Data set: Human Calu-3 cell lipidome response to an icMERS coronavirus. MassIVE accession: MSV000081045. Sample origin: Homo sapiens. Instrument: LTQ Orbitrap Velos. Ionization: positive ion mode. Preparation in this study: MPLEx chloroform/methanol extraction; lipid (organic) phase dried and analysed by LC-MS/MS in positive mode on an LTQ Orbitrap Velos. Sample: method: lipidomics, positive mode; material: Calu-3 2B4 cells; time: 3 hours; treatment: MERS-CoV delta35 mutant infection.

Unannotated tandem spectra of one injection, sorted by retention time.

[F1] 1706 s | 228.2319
81.0035:3 97.0343:19 130.0777:12 149.1148:2 153.1797:14 164.9421:3 168.1161:7 170.1515:9 185.8436:21 192.1652:7 193.1789:69 210.1906:9 211.1465:100

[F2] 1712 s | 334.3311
81.0935:6 179.1625:6 222.2019:8 224.1195:5 229.1465:6 250.2124:7 252.2886:7 254.2900:5 264.1344:7 278.1630:6 292.3205:5 299.2670:28 316.3191:9 317.3557:100

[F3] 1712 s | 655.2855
99.0261:4 329.0970:5 330.1003:8 331.0929:11 354.9997:3 409.0632:6 410.0659:10 411.0613:15 487.0934:5 542.1602:21 543.1577:64 598.2227:17 599.2216:100 655.2846:32

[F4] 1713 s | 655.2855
542.2718:3 543.3399:11 598.3721:14 599.3280:100 638.4210:3

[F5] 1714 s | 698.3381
311.2633:44 443.3605:3 597.2050:3 599.6320:5 600.5847:4 642.3693:7 653.3215:100 654.1746:3 680.7535:6 681.5679:61

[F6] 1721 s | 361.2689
192.0304:8 193.1611:7 202.1443:9 245.2417:11 261.1362:15 263.1238:8 277.3205:8 287.2495:19 291.3578:8 303.1779:12 305.1927:28 315.2488:15 343.3038:100 344.3639:24

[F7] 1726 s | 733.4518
183.9964:100 185.0186:30 417.3436:19 563.3788:17 584.3006:22 647.9083:18 648.5759:72 651.5574:22 673.4890:18 675.4732:66 681.1558:21 714.9529:20 715.6160:100 716.5566:81

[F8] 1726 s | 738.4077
191.1428:2 213.1248:12 530.2607:1 548.2723:22 723.3814:1 738.4069:100

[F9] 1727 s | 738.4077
213.1342:6 375.2509:3 530.3331:5 532.3029:3 548.2926:100 549.4180:18 653.1099:3 653.7304:3 695.4288:3 720.5562:6 721.6758:2

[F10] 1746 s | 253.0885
95.1177:7 113.1007:12 123.0781:5 169.1705:7 177.0380:7 193.0221:31 195.0106:72 196.1806:8 197.1927:5 207.2224:19 211.0916:44 217.1034:19 235.2158:100 236.1588:16

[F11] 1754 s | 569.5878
128.9526:2 164.9198:3 284.2945:55 285.2981:100 286.3011:52

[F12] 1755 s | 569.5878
284.3099:53 285.3107:100 286.2859:56

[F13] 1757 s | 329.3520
98.9838:100 128.9534:28 160.1990:7 164.9211:9 174.9923:18 180.0865:8 195.0355:28 209.0948:13 223.1293:8 226.8872:18 255.1197:17 301.3270:22 311.2353:8 311.3122:11

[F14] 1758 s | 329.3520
174.9657:20 186.9286:8 207.2505:9 251.1188:42 253.0108:100 255.2049:23 269.3075:10 270.2321:16 271.1457:16 273.2246:11 301.3106:68 311.2736:76 312.3208:24 313.1773:8

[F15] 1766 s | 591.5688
306.2571:37 307.2647:100 308.2904:50 387.3439:5 405.4120:7 506.1960:7 507.3584:7 531.2698:15 532.7991:6 534.3839:5 546.9993:7 573.5764:36 574.4955:25 583.1094:6

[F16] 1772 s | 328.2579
232.0280:6 247.1816:13 251.0738:17 252.0819:13 253.0456:25 265.1237:8 267.2296:11 268.2502:9 283.1613:12 286.2537:8 293.2347:13 300.3290:66 310.3166:100 311.2901:61

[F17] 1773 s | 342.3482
94.9941:6 111.0323:6 211.2601:4 241.0914:4 267.3064:4 269.2979:7 282.3533:26 286.2758:12 296.3453:5 298.3625:9 300.3468:20 306.3338:22 324.3714:100 325.3298:21

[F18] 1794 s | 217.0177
110.9689:3 115.1118:10 135.1499:4 137.0312:4 151.1568:10 154.9846:32 157.1098:34 157.9935:3 173.0707:100 181.1275:8 189.0732:6 199.1281:75

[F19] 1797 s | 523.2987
117.0301:18 193.0176:11 221.1110:14 297.1959:3 309.1856:8 325.1224:50 401.1951:100 445.3075:3 465.4026:2 505.3716:9

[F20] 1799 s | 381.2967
123.1526:9 165.2107:7 239.2389:4 269.0741:9 293.1773:5 297.1942:7 309.3091:5 315.1516:5 321.3099:9 322.9154:6 335.2919:14 354.4149:10 363.2433:100 364.3365:8

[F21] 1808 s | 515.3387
369.9384:5 395.4656:11 397.4098:9 430.3593:6 441.3193:12 443.6876:5 453.1738:5 457.3125:7 459.3774:100 471.4282:7 481.6951:4 496.4611:8 497.4210:93 498.4481:24

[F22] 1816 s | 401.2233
116.9759:8 217.1655:6 269.1994:5 297.1771:7 325.1157:6 338.9897:5 340.1608:6 345.1577:100 353.3666:7 355.3475:9 365.4287:17 383.2525:83 384.2500:8 392.4705:7

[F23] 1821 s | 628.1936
223.0528:54 341.3635:39 342.4085:21 355.1686:36 371.1515:100 372.0945:15 415.4023:12 445.1410:69 569.3754:16 572.1367:16 593.0482:31 609.5920:12 610.6006:56 611.3478:32

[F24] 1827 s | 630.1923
225.0941:17 357.0446:23 371.2007:27 372.1900:23 373.0809:59 420.3923:23 446.3180:16 447.1781:16 525.3578:23 544.9537:18 569.5564:16 595.2926:22 611.6523:36 612.6041:100

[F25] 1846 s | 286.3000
103.0844:8 109.0901:6 128.8590:6 135.0778:9 136.0981:9 174.0779:14 191.1685:7 226.2010:15 229.2841:13 244.2511:16 244.9663:12 266.3093:29 268.3055:100 269.3129:50

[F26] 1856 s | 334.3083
125.0763:35 133.1779:29 138.1755:17 151.1689:54 157.0453:20 165.1508:22 178.1737:26 210.1750:31 247.2935:29 250.2722:22 277.2981:39 292.2550:100 293.2646:25 317.3468:94

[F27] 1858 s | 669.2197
246.1102:26 295.3488:40 443.2750:30 444.0201:35 500.4451:35 549.6976:33 571.6031:37 584.1505:59 606.5001:37 611.5351:32 639.3219:28 650.6312:29 651.4999:100 652.5874:40

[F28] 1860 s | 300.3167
120.8672:13 138.0179:7 140.0979:13 160.0938:8 177.0872:14 198.0642:13 236.1922:8 240.2993:23 254.2289:18 264.2880:14 270.2940:18 272.1248:13 282.3243:100 283.2243:68

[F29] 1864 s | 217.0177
86.0904:9 111.0014:23 114.1098:4 128.9310:11 132.9903:3 135.0683:10 157.1261:100 161.1418:6 171.0201:9 173.1389:78 175.1286:22 181.0630:15 199.0752:30

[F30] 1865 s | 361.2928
123.0017:16 133.0987:15 188.0671:19 190.1504:29 255.1877:13 259.0865:14 261.1373:25 274.8918:16 276.0116:14 294.2809:20 312.3693:18 314.2225:14 343.2733:100 344.3148:78

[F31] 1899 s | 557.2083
183.0869:18 340.0563:23 472.2248:3 538.2479:8 539.5569:27 540.1934:100 548.5079:2

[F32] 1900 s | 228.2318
102.0746:6 105.1207:12 128.0699:100 139.0767:8 140.0921:15 151.1656:12 167.1172:11 168.0052:24 169.1267:41 175.1620:8 182.1702:10 186.2404:12 210.1738:81 211.1544:53

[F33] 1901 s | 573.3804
209.0210:14 411.3576:14 443.3079:10 472.4887:10 473.5559:11 485.9882:10 488.2498:14 499.6594:10 504.5804:22 513.3605:22 515.5226:18 516.3892:12 555.4934:100 556.4495:17

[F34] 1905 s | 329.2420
99.0407:7 137.0299:8 175.0262:7 183.1987:8 197.1137:11 251.0112:43 253.0423:100 255.2209:16 269.1146:16 273.2356:13 287.2813:7 299.2059:7 310.3419:9 311.2173:79

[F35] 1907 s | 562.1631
361.4420:58 362.3288:21 421.4635:40 461.3115:13 487.4126:12 501.5656:14 502.5163:30 504.4013:11 505.3850:13 516.2167:58 517.3616:92 543.5227:42 544.4266:100 545.4452:17

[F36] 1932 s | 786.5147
184.0318:100 433.4413:11 480.2479:5 502.1801:7 532.3501:5 601.6971:8 645.5739:8 701.2286:7 726.6887:19 727.6246:28 743.5618:8 768.0896:13 768.7531:29 769.5703:6

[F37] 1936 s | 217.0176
85.0776:4 110.9618:7 129.9693:17 137.0761:5 155.1122:21 157.0989:82 157.9300:4 161.1830:12 171.0256:9 171.9932:5 173.0720:57 175.0532:13 189.0711:5 199.1743:100

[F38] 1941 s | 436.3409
98.9833:3 124.9995:5 141.1215:2 149.0231:34 167.0345:4 184.0716:5 255.2590:3 286.2563:3 286.7950:3 346.9232:2 349.1982:4 388.9852:2 392.2366:5 436.3452:100

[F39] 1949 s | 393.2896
95.0854:3 109.1006:7 123.1168:5 149.0230:100 150.0264:92 151.0277:47 160.1756:3 167.0324:4 168.0374:7 169.0388:4 217.0173:24 219.1740:8 309.3579:4 351.3611:4

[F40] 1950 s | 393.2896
113.0466:33 114.1309:22 148.9609:82 149.9568:77 150.9462:45 166.9662:16 167.9727:18 168.9900:14 263.1792:12 279.2017:15 280.1387:72 281.1322:100 375.4318:22 376.2371:21

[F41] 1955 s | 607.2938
184.0728:2 217.0177:100 301.1405:11 323.2253:24 341.2350:6 413.2659:59

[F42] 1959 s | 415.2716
171.0051:5 172.0088:3 189.0157:9 190.0190:5 301.1406:26 302.1442:58 303.1467:14 415.2718:100

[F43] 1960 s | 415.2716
171.1503:2 172.0081:4 189.0023:3 301.2166:45 302.1939:100 303.2340:20 327.2131:3 330.2454:14 331.0270:3 355.1780:7 359.2948:5 387.6993:2 397.4268:18 413.6853:3

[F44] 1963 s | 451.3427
154.9936:8 244.9135:6 277.2097:5 347.2929:5 369.1968:7 391.3379:13 392.4139:10 393.3672:6 395.1499:7 409.2660:5 415.4273:19 433.3675:100 434.4437:32 442.9928:5

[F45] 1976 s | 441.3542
269.2243:4 283.2515:7 315.2656:9 325.2892:3 329.2135:3 337.2989:3 339.3991:4 356.3721:3 381.3723:8 385.4371:23 395.3762:6 423.4078:100 424.4759:13 433.0118:5

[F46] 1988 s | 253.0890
99.1364:14 103.0762:16 108.9264:43 116.9681:45 123.0795:15 123.1173:14 128.9319:15 137.1320:19 138.1257:18 168.9836:100 193.0017:27 196.1695:81 211.0306:25 213.9148:14

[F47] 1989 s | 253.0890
59.0674:17 97.1074:5 111.1390:7 151.1209:7 169.1115:7 175.0518:8 189.2249:6 193.0029:26 195.0981:33 207.1400:8 210.2134:7 211.1040:57 225.2506:7 235.2638:100

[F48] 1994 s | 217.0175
111.0379:9 115.0562:10 129.0375:5 133.1049:3 154.9955:36 157.0224:100 158.1093:4 161.0390:4 173.1331:84 175.0054:7 175.8745:7 189.0422:7 199.0792:80 200.1978:18

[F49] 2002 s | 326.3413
109.1256:3 111.0923:3 153.1782:4 165.1598:6 228.2757:8 249.1590:8 251.0185:19 252.1516:3 266.3270:7 267.2325:100 268.2502:3 284.3349:15 308.2621:23 309.2983:6

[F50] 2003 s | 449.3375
289.2335:7 295.2544:7 323.3820:7 337.3960:5 365.0427:10 385.3471:5 388.8632:13 390.9396:10 393.2831:11 419.4903:8 431.4159:100 432.4565:12 433.2153:7 438.4598:6

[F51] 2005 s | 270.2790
82.9990:11 95.0998:10 125.9913:9 141.0879:12 156.1558:6 185.0305:16 207.0166:61 210.1268:22 217.1660:10 224.1138:12 228.2047:8 235.2829:27 252.2237:95 253.2450:100

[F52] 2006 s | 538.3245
104.1067:90 149.0462:3 167.9797:19 184.0731:13 281.0513:4 282.0546:2 283.0502:3 301.0585:3 417.0310:4 477.2712:47 495.2774:3 538.3239:100

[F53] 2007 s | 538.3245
167.9346:10 281.3051:5 283.0524:5 292.2109:4 453.1311:5 477.2772:100 478.2807:5 479.2851:3 480.3766:6 495.1992:4 505.1599:15 520.4288:16 521.1857:42 531.9750:5

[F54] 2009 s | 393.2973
70.9946:9 149.0261:13 150.0463:21 151.0721:15 279.0579:10 280.1947:17 281.2231:62 293.2218:8 333.3719:15 335.3554:25 351.3575:8 357.2841:9 375.3877:100 376.3037:51

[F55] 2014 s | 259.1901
111.1372:4 125.0045:4 129.0944:57 135.1648:3 147.0219:87 173.0955:5 177.1869:7 178.0970:6 199.0980:7 223.2524:9 225.2231:5 237.9487:5 241.1622:100 242.1775:8

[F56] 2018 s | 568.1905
223.1574:2 355.2287:5 371.1124:42 503.2709:5 506.5011:2 507.4676:4 509.3103:3 511.5024:2 518.1443:3 519.2352:100 532.4253:2 549.4933:4 550.5517:12 551.4408:4

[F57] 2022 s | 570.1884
281.0174:4 371.2034:10 373.1385:34 465.3177:8 505.2045:7 509.4069:6 510.5366:8 520.2731:6 521.1274:100 521.7733:5 551.5063:5 552.3594:19 553.5159:25 561.9929:4

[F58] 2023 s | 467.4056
341.2036:5 365.3409:6 383.1094:8 395.4065:40 403.7398:5 407.4541:8 409.1176:6 413.3665:21 423.3484:7 431.3186:8 435.0498:6 449.4323:100 450.3022:13 458.8244:12

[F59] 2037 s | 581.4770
185.0618:17 341.3085:3 469.3635:100 470.4832:12 496.3283:3 521.5149:4 523.5645:5 525.2674:24 526.1826:7 563.3575:8 564.5627:4

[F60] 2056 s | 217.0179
114.0933:13 129.0141:11 147.0991:19 155.0039:48 157.0390:100 161.0613:3 173.1031:92 175.0317:20 199.0782:72 200.1222:8

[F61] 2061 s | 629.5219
363.2746:1 431.3360:18 452.9734:2 461.3344:2 475.3983:8 487.3991:3 500.4034:1 517.3966:35 543.4601:7 555.4642:1 556.4713:1 557.4746:1 614.4967:2 629.5213:100

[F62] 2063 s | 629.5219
364.3377:7 431.3417:23 432.4036:4 461.3321:5 475.4343:7 476.4236:3 487.4687:6 516.8191:4 517.4344:100 518.5219:13 543.5233:17 612.4901:2

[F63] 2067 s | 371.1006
111.0452:6 129.0422:34 147.0518:14 241.1112:30 259.1449:100 268.2907:6 283.0367:5 287.3085:5 311.2498:8 329.0058:26 335.3903:5 352.3634:25 353.3170:37 355.1832:37

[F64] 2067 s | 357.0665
95.0852:3 128.9534:11 184.2063:27 212.2373:30 266.9995:13 267.9991:6 268.9959:58 270.9723:4 285.0095:26 286.0107:12 287.0067:100 311.3103:6 338.3771:8 357.0674:42

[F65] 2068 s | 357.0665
104.0296:17 149.1081:20 212.2615:18 217.1976:19 241.2472:18 245.2078:50 267.0813:35 269.0330:95 272.9566:24 287.0318:28 297.0009:28 311.2784:22 339.3676:100 340.3099:28

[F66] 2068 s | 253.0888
94.9646:13 108.9262:45 116.9680:36 128.9538:14 138.8815:14 139.1122:13 168.9839:100 192.9999:16 196.1698:63 211.1485:14 217.1616:13 222.0803:13 248.1153:11

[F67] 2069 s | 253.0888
59.0480:18 100.0282:9 123.0575:19 135.0767:12 150.8179:10 169.0857:15 193.0199:89 195.0960:49 197.0888:12 207.2201:9 211.1052:50 217.2019:17 225.2502:9 235.1416:100

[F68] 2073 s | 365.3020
135.0255:7 193.1503:7 253.2114:7 273.3066:10 280.9538:8 285.1858:7 289.2698:11 307.2934:8 319.3702:20 323.2845:14 329.3358:16 333.3401:12 347.3216:100 348.3669:18

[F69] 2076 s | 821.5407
244.0248:18 384.2383:41 385.3051:27 407.4046:25 602.4075:42 603.4004:100 681.4579:15 698.7673:16 723.6521:16 734.5220:35 736.7462:26 762.6335:25 791.1933:17 803.6212:49

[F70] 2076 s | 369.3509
95.0852:12 109.1008:13 123.1168:11 135.1168:23 147.1167:32 149.1324:9 161.1325:29 175.1478:11 189.1635:9 215.1797:9 233.2260:9 243.2104:10 259.2423:10 369.3535:100

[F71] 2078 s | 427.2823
129.0600:14 185.1160:5 203.1497:6 233.2201:5 269.1536:100 283.1709:5 287.2689:25 297.1321:8 301.2230:5 315.3385:25 329.2317:10 367.2191:6 383.3180:5 409.4276:34

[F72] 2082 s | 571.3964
196.1173:16 215.1097:23 290.0523:14 309.1078:12 345.2751:21 490.5051:14 494.8126:16 510.9512:41 513.3750:47 515.4473:15 536.0693:25 553.5273:100 554.6161:95 563.3672:20

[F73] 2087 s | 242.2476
83.0875:15 98.1088:8 105.0398:11 106.1258:14 167.2123:7 168.1707:11 196.1521:18 198.2291:8 200.1661:45 206.2122:19 207.1271:12 215.1848:9 224.2048:50 225.1941:100

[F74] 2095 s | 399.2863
129.0563:5 198.9794:16 255.2507:16 273.2203:8 289.2801:4 299.1608:100 337.2655:17 341.2677:8 343.2752:3 353.4189:5 355.3468:7 363.4330:6 381.2785:48 382.3881:6

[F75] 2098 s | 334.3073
81.0303:9 129.1652:18 169.0212:11 208.1218:7 209.9719:8 232.2621:7 249.0707:15 250.2715:10 273.2411:11 274.3210:21 277.2354:7 288.2197:8 316.1839:100 317.1564:26

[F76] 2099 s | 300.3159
131.1713:14 169.0555:24 182.0528:23 209.2213:12 236.0950:32 241.1065:12 244.2891:9 255.2548:25 259.0322:9 265.2704:12 270.1959:10 282.2982:100 283.2415:58 283.9771:19

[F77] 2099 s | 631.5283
431.3360:4 432.3392:8 433.3423:5 462.3385:2 475.3985:3 476.4016:11 477.4051:3 517.3970:3 518.3993:19 519.4023:14 544.4631:3 545.4648:3 558.4800:1 631.5287:100

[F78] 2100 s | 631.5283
431.4154:10 432.3967:20 433.4572:11 462.4110:5 475.5115:4 476.4712:10 477.4647:4 488.4547:8 489.4496:4 517.4863:21 518.4851:100 519.4786:65 544.5540:16 545.5378:12

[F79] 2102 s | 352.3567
88.0964:75 95.1147:22 156.1552:17 170.1725:29 184.1224:26 198.2163:67 212.1914:21 226.2087:35 240.1966:18 247.2715:45 266.7997:18 296.3272:26 324.2912:27 334.3304:100

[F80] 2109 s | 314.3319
109.0758:20 151.0952:22 193.1731:16 219.1656:16 220.0320:15 226.8741:17 238.2367:31 254.2155:35 273.0912:19 278.1617:29 282.2905:18 296.3004:100 297.2508:62 300.2610:15

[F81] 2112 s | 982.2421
340.0606:17 580.3671:3 592.5045:2 608.2410:100 626.2308:39 806.6785:3 862.6210:3 870.6260:3 884.7100:3 924.4559:2 964.2112:6 965.1877:6

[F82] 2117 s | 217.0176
111.0873:3 115.0530:8 133.0829:12 155.0643:65 156.9983:100 158.0856:17 173.1535:80 175.1355:7 189.2186:3

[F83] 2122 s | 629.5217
363.2728:2 364.2816:1 388.2819:1 431.3362:19 461.3341:2 475.3986:8 487.3978:2 517.3967:35 543.4608:8 557.4747:1 614.4980:2 629.5217:100

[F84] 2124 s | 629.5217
364.3099:4 431.4141:22 461.3560:6 475.4913:8 487.4582:9 517.4758:100 518.4559:7 543.5461:14 599.6988:2

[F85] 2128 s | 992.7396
277.1659:76 295.1644:79 333.2151:29 351.3264:48 369.2748:19 515.4955:27 517.3749:29 533.5567:20 535.4026:43 553.5414:23 627.5453:91 645.5183:100 663.5999:19 921.8910:21

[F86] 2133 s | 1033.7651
334.3672:28 509.2642:68 837.6154:30 911.6360:36 913.6049:100 932.7046:54 946.6025:45 948.4742:43 949.5238:28 989.8614:27 991.4945:80 997.9531:82 1007.3925:38 1016.2905:45

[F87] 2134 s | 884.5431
385.3763:36 475.3453:21 493.3103:24 624.7090:36 676.7288:27 698.1958:39 786.8557:26 797.7227:100 798.6358:23 799.5897:42 826.5705:45 841.6127:36 866.7263:62 867.7194:23

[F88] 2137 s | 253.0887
122.0687:5 125.0508:5 137.1069:8 153.0948:10 169.0913:7 179.1702:9 193.0656:33 193.8335:7 195.1536:24 211.0977:43 217.1299:6 235.1650:100 236.1919:16 237.0373:6

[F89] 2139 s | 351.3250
97.1141:21 137.0681:12 167.1865:12 179.0978:15 193.1427:19 207.1916:22 221.1998:25 225.1165:19 231.2395:13 235.1535:12 259.2294:13 277.2822:11 283.2894:13 333.2767:100

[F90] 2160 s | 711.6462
212.1231:13 367.2531:15 370.0734:15 497.3340:14 529.5483:14 554.6818:12 555.7377:16 595.3402:17 613.5333:20 651.5664:14 652.5283:23 653.4922:100 693.6254:24 694.6436:22

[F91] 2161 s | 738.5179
184.0730:100 185.0766:25 186.0774:11 738.5174:12
